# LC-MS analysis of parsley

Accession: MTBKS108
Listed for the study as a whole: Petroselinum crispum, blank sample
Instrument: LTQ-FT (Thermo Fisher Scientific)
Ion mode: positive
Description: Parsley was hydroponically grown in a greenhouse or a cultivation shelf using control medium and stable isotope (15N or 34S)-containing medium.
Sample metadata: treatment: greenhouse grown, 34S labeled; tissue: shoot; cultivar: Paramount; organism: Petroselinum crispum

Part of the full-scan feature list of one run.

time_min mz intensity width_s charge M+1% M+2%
75.67 477.606 7.0e4 25 2 51 -
75.67 592.149 5.3e4 21 2 79 -
75.67 581.574 2.4e4 19 - - -
75.67 878.233 2.4e4 15 2 101 -
75.70 581.594 4.8e4 21 - - -
75.70 526.203 4.4e4 13 - - -
75.70 650.020 4.1e4 25 - - -
75.70 613.908 3.7e4 13 - - -
75.70 509.257 3.2e4 15 - - -
75.70 480.448 3.2e4 15 - - -
75.70 220.169 3.0e4 13 - - -
75.70 736.676 3.0e4 13 - - -
75.70 505.299 2.7e4 13 - - -
75.70 552.518 2.6e4 13 - - -
75.70 328.118 2.5e4 15 - - -
75.70 480.443 2.2e4 23 - - -
75.70 850.007 2.1e4 9 - - -
75.72 600.135 1.1e5 21 1 31 -
75.72 469.265 3.5e4 23 1 24 -
75.72 581.582 3.2e4 15 - - -
75.72 525.231 3.0e4 17 - - -
75.72 526.195 2.8e4 19 - - -
75.72 736.661 2.3e4 11 - - -
75.72 203.034 2.3e4 7 - - -
75.72 355.077 2.2e4 25 2 55 -
75.72 690.627 2.2e4 19 - - -
75.75 650.007 3.2e4 13 - - -
75.75 552.509 2.1e4 15 - - -
75.79 535.196 1.1e5 17 1 30 -
75.79 220.169 8.2e4 17 1 16 -
75.79 517.186 3.4e4 17 1 48 -
75.79 613.895 2.7e4 13 - - -
75.82 649.996 2.7e4 23 - - -
75.85 665.351 5.1e4 47 - - -
75.85 526.218 2.5e4 14 - - -
75.89 690.649 2.2e4 37 - - -
75.92 607.348 9.5e4 57 1 33 -
75.92 625.358 4.5e4 57 - - -
75.92 681.325 3.0e4 45 - - -
75.92 581.602 3.0e4 20 - - -
75.92 678.406 2.9e4 41 - - -
75.92 526.214 2.8e4 22 - - -
76.02 581.596 2.1e4 12 - - -
76.12 461.274 2.7e4 22 1 34 -
76.15 253.086 3.9e4 28 1 17 -
76.15 425.238 3.6e4 20 1 23 -
76.22 679.389 6.4e4 18 1 34 10
76.25 696.416 1.0e5 18 1 37 8
76.39 650.007 2.6e4 12 - - -
76.42 526.200 2.5e4 14 - - -
76.49 261.196 3.2e4 15 1 13 -
76.52 581.579 3.6e4 15 - - -
76.52 526.192 3.4e4 17 - - -
76.52 649.998 3.1e4 19 - - -
76.52 613.889 2.7e4 15 - - -
76.52 736.661 2.4e4 13 - - -
76.52 690.623 2.3e4 24 - - -
76.52 1381.196 2.2e4 10 - - -
76.52 439.324 2.1e4 13 1 29 -
76.61 526.184 2.1e4 15 - - -
76.61 526.175 2.0e4 19 - - -
76.65 581.571 2.2e4 18 - - -
76.88 253.086 3.1e4 141 - - -
77.05 186.185 3.1e4 25 1 16 -
77.12 186.185 4.2e4 19 1 11 -
77.16 220.170 2.1e4 26 1 12 -
77.22 489.284 5.0e4 28 - - -
77.22 372.223 3.7e4 23 1 12 7
77.26 524.322 2.8e4 26 1 27 -
77.44 1469.423 2.5e4 18 3 252 -
77.48 1102.318 6.0e4 20 - - -
77.60 599.409 8.1e4 19 1 41 10
77.60 183.086 2.1e4 42 - - -
77.78 273.196 9.6e4 23 1 17 -
77.78 194.093 2.1e4 8 - - -
77.81 506.332 9.2e4 16 1 23 -
77.84 489.305 3.1e4 20 1 27 -
77.84 327.253 2.3e4 16 1 16 -
77.88 471.295 3.8e4 20 1 27 -
77.91 581.613 2.5e4 10 - - -
77.95 526.229 2.6e4 8 - - -
78.01 251.147 5.1e4 14 1 8 -
78.11 1381.209 2.2e4 19 - - -
78.14 210.120 6.8e4 13 - - -
78.14 581.588 6.2e4 17 - - -
78.14 526.204 5.9e4 15 - - -
78.14 650.008 5.5e4 19 - - -
78.14 480.445 4.4e4 19 - - -
78.14 613.898 4.3e4 17 - - -
78.14 478.283 4.3e4 21 - - -
78.14 690.633 4.0e4 19 - - -
78.14 736.673 3.7e4 13 - - -
78.14 552.513 3.7e4 19 - - -
78.14 442.011 3.2e4 12 - - -
78.14 850.003 2.9e4 13 - - -
78.14 1105.003 2.8e4 19 - - -
78.14 287.091 2.7e4 8 - - -
78.14 502.286 2.4e4 15 - - -
78.14 1227.775 2.2e4 15 - - -
78.14 1004.553 2.2e4 11 - - -
